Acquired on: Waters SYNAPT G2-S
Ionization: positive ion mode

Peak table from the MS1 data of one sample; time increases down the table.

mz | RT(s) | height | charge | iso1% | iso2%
703.025 | 342 | 7.7e2 | - | - | -
221.002 | 342 | 6.7e2 | - | - | -
227.102 | 342 | 6.6e2 | - | - | -
200.102 | 342 | 5.3e2 | - | - | -
186.087 | 343 | 1.9e3 | - | - | -
141.066 | 343 | 1.4e3 | - | - | -
262.037 | 343 | 1.3e3 | - | - | -
342.026 | 343 | 9.7e2 | - | - | -
201.072 | 343 | 6.6e2 | - | - | -
267.133 | 343 | 5.2e2 | - | - | -
216.032 | 344 | 1.7e3 | - | - | -
333.141 | 344 | 7.5e2 | - | - | -
136.075 | 344 | 6.5e2 | - | - | -
323.111 | 344 | 5.2e2 | - | - | -
294.180 | 345 | 6.8e2 | - | - | -
398.025 | 345 | 5.7e2 | - | - | -
355.262 | 346 | 1.1e3 | - | - | -
221.128 | 346 | 1.0e3 | 1 | 24 | -
146.118 | 346 | 9.7e2 | - | - | -
705.380 | 347 | 1.8e3 | 1 | 38 | -
132.102 | 347 | 1.5e3 | - | - | -
254.110 | 347 | 1.3e3 | - | - | -
270.084 | 347 | 4.8e2 | - | - | -
146.081 | 348 | 1.4e3 | - | - | -
269.112 | 348 | 1.3e3 | - | - | -
100.075 | 348 | 7.6e2 | - | - | -
277.154 | 348 | 5.6e2 | - | - | -
242.102 | 348 | 5.2e2 | - | - | -
304.165 | 349 | 2.4e3 | 1 | 23 | -
293.121 | 349 | 2.1e3 | 1 | 17 | -
309.095 | 349 | 2.0e3 | 1 | 17 | -
166.097 | 349 | 9.7e2 | - | - | -
759.219 | 349 | 7.8e2 | - | - | -
128.070 | 349 | 5.1e2 | - | - | -
317.119 | 349 | 5.1e2 | - | - | -
252.064 | 350 | 1.3e3 | - | - | -
279.169 | 350 | 1.1e3 | - | - | -
253.128 | 350 | 1.0e3 | - | - | -
290.122 | 350 | 9.4e2 | - | - | -
186.106 | 350 | 8.5e2 | - | - | -
187.108 | 350 | 7.3e2 | - | - | -
230.097 | 350 | 5.9e2 | - | - | -
686.204 | 350 | 5.1e2 | - | - | -
227.042 | 351 | 1.4e3 | - | - | -
249.024 | 351 | 1.2e3 | - | - | -
233.051 | 351 | 1.2e3 | - | - | -
264.997 | 351 | 6.9e2 | - | - | -
214.118 | 351 | 5.0e2 | - | - | -
194.042 | 352 | 1.0e3 | - | - | -
180.076 | 352 | 7.1e2 | - | - | -
199.069 | 352 | 5.5e2 | - | - | -
152.081 | 353 | 2.2e3 | - | - | -
156.077 | 353 | 1.5e3 | - | - | -
195.112 | 353 | 6.9e2 | - | - | -
161.110 | 354 | 7.4e2 | - | - | -
220.068 | 354 | 5.2e2 | - | - | -
437.153 | 354 | 5.1e2 | - | - | -
203.019 | 354 | 4.8e2 | - | - | -
222.043 | 355 | 7.6e2 | - | - | -
187.045 | 355 | 5.9e2 | - | - | -
181.037 | 357 | 1.0e3 | - | - | -
204.032 | 357 | 7.0e2 | - | - | -
147.091 | 357 | 6.3e2 | - | - | -
343.063 | 358 | 1.2e3 | 1 | 20 | -
282.180 | 358 | 9.0e2 | 1 | 19 | -
196.097 | 358 | 8.6e2 | - | - | -
125.071 | 358 | 8.2e2 | - | - | -
303.111 | 358 | 7.3e2 | - | - | -
252.159 | 358 | 6.2e2 | - | - | -
283.139 | 359 | 2.5e3 | - | - | -
185.092 | 359 | 2.4e3 | - | - | -
153.040 | 359 | 1.5e3 | - | - | -
280.165 | 359 | 1.1e3 | 1 | 24 | -
413.122 | 359 | 1.0e3 | 1 | 23 | -
307.064 | 359 | 9.4e2 | - | - | -
104.071 | 359 | 8.9e2 | - | - | -
177.102 | 359 | 7.9e2 | - | - | -
134.096 | 359 | 7.9e2 | - | - | -
323.039 | 359 | 5.9e2 | - | - | -
167.081 | 359 | 5.8e2 | - | - | -
136.014 | 359 | 5.7e2 | - | - | -
227.139 | 359 | 5.4e2 | - | - | -
222.159 | 360 | 1.4e3 | - | - | -
239.138 | 360 | 1.3e3 | 1 | 19 | -
238.075 | 360 | 1.2e3 | 1 | 20 | -
127.050 | 360 | 1.0e3 | - | - | -
305.109 | 360 | 9.9e2 | - | - | -
832.236 | 360 | 8.6e2 | 1 | 78 | -
200.103 | 360 | 8.6e2 | - | - | -
120.011 | 360 | 5.5e2 | - | - | -
628.184 | 360 | 5.3e2 | - | - | -
190.118 | 361 | 2.0e3 | - | - | -
758.220 | 361 | 1.3e3 | - | - | -
760.217 | 361 | 9.2e2 | 1 | 61 | -
202.070 | 361 | 8.8e2 | - | - | -
272.076 | 361 | 7.0e2 | - | - | -
386.216 | 361 | 6.4e2 | - | - | -
158.117 | 361 | 6.2e2 | - | - | -
181.097 | 361 | 6.0e2 | - | - | -
242.113 | 361 | 5.7e2 | - | - | -
192.068 | 361 | 5.6e2 | - | - | -
189.123 | 361 | 5.5e2 | - | - | -
272.114 | 361 | 4.8e2 | - | - | -
184.036 | 362 | 2.3e3 | 1 | 21 | -
684.200 | 362 | 1.5e3 | - | - | -
200.010 | 362 | 1.3e3 | - | - | -
398.023 | 362 | 1.2e3 | - | - | -
262.128 | 362 | 9.1e2 | - | - | -
204.069 | 362 | 8.8e2 | - | - | -
382.050 | 362 | 8.8e2 | - | - | -
832.242 | 362 | 8.7e2 | 1 | 77 | 73
159.028 | 362 | 6.1e2 | - | - | -
245.150 | 362 | 6.0e2 | - | - | -
323.110 | 362 | 5.9e2 | - | - | -
211.107 | 362 | 5.8e2 | - | - | -
116.070 | 362 | 5.0e2 | - | - | -
223.068 | 362 | 4.9e2 | - | - | -
327.084 | 362 | 4.8e2 | - | - | -
256.069 | 363 | 1.5e3 | - | - | -
199.107 | 363 | 1.3e3 | - | - | -
273.075 | 363 | 9.5e2 | - | - | -
269.123 | 363 | 8.2e2 | - | - | -
461.259 | 363 | 7.2e2 | - | - | -
347.069 | 363 | 6.5e2 | - | - | -
550.625 | 363 | 5.2e2 | - | - | -
481.178 | 363 | 5.1e2 | - | - | -
290.150 | 364 | 1.0e3 | 1 | 19 | -
159.077 | 364 | 9.4e2 | - | - | -
298.091 | 364 | 8.3e2 | - | - | -
155.043 | 364 | 8.0e2 | - | - | -
173.092 | 364 | 7.7e2 | - | - | -
307.099 | 364 | 7.0e2 | - | - | -
197.053 | 364 | 6.8e2 | - | - | -
152.031 | 364 | 5.5e2 | - | - | -
155.081 | 365 | 1.7e3 | - | - | -
256.165 | 365 | 6.5e2 | - | - | -
245.147 | 365 | 5.5e2 | - | - | -
346.052 | 365 | 4.9e2 | - | - | -
209.128 | 366 | 8.8e2 | - | - | -
229.129 | 367 | 1.4e3 | - | - | -
275.160 | 367 | 9.2e2 | - | - | -
686.198 | 367 | 7.8e2 | - | - | -
327.009 | 367 | 5.9e2 | - | - | -
113.023 | 368 | 2.4e3 | - | - | -
311.036 | 368 | 1.7e3 | - | - | -
348.993 | 368 | 6.8e2 | - | - | -
323.090 | 368 | 4.9e2 | - | - | -
334.176 | 369 | 9.6e2 | - | - | -
136.048 | 370 | 1.2e3 | - | - | -
281.098 | 370 | 6.2e2 | 1 | 28 | -
261.123 | 371 | 2.7e3 | - | - | -
267.131 | 371 | 5.7e2 | - | - | -
189.087 | 373 | 2.1e3 | - | - | -
319.139 | 373 | 5.2e2 | - | - | -
265.154 | 375 | 1.4e3 | 1 | 28 | -
145.049 | 375 | 9.0e2 | - | - | -
202.071 | 375 | 8.1e2 | - | - | -
224.092 | 375 | 6.8e2 | - | - | -
305.108 | 375 | 5.1e2 | - | - | -
239.139 | 376 | 1.2e3 | - | - | -
343.063 | 376 | 1.1e3 | - | - | -
134.096 | 376 | 1.1e3 | - | - | -
143.034 | 376 | 1.0e3 | - | - | -
269.123 | 376 | 9.5e2 | - | - | -
251.138 | 376 | 8.1e2 | - | - | -
217.155 | 376 | 7.4e2 | - | - | -
302.116 | 376 | 6.3e2 | - | - | -
197.127 | 376 | 6.0e2 | - | - | -
381.017 | 376 | 5.7e2 | - | - | -
359.036 | 376 | 5.4e2 | - | - | -
156.065 | 376 | 5.0e2 | - | - | -
325.088 | 377 | 2.7e3 | - | - | -
204.068 | 377 | 8.7e2 | - | - | -
447.091 | 378 | 1.5e3 | 1 | 24 | -
326.087 | 378 | 1.5e3 | - | - | -
170.032 | 378 | 7.9e2 | - | - | -
327.087 | 378 | 6.2e2 | - | - | -
592.297 | 379 | 1.7e3 | - | - | -
154.134 | 379 | 1.1e3 | - | - | -
323.217 | 379 | 9.0e2 | - | - | -
173.092 | 379 | 7.8e2 | - | - | -
198.124 | 380 | 1.1e3 | - | - | -
461.258 | 380 | 9.4e2 | - | - | -
298.092 | 380 | 8.2e2 | - | - | -
114.066 | 381 | 2.0e3 | - | - | -
395.096 | 381 | 1.3e3 | 1 | 24 | 35
133.073 | 381 | 7.8e2 | - | - | -
115.050 | 381 | 6.6e2 | - | - | -
152.056 | 381 | 4.9e2 | - | - | -
152.070 | 382 | 5.0e2 | - | - | -
203.139 | 383 | 1.2e3 | - | - | -
264.159 | 383 | 1.1e3 | - | - | -
154.058 | 383 | 5.5e2 | - | - | -
244.129 | 384 | 1.5e3 | - | - | -
310.175 | 384 | 8.0e2 | 1 | 32 | -
168.065 | 384 | 7.0e2 | - | - | -
266.151 | 385 | 1.1e3 | - | - | -
169.035 | 385 | 9.1e2 | - | - | -
109.076 | 385 | 7.6e2 | - | - | -
192.123 | 386 | 7.4e2 | - | - | -
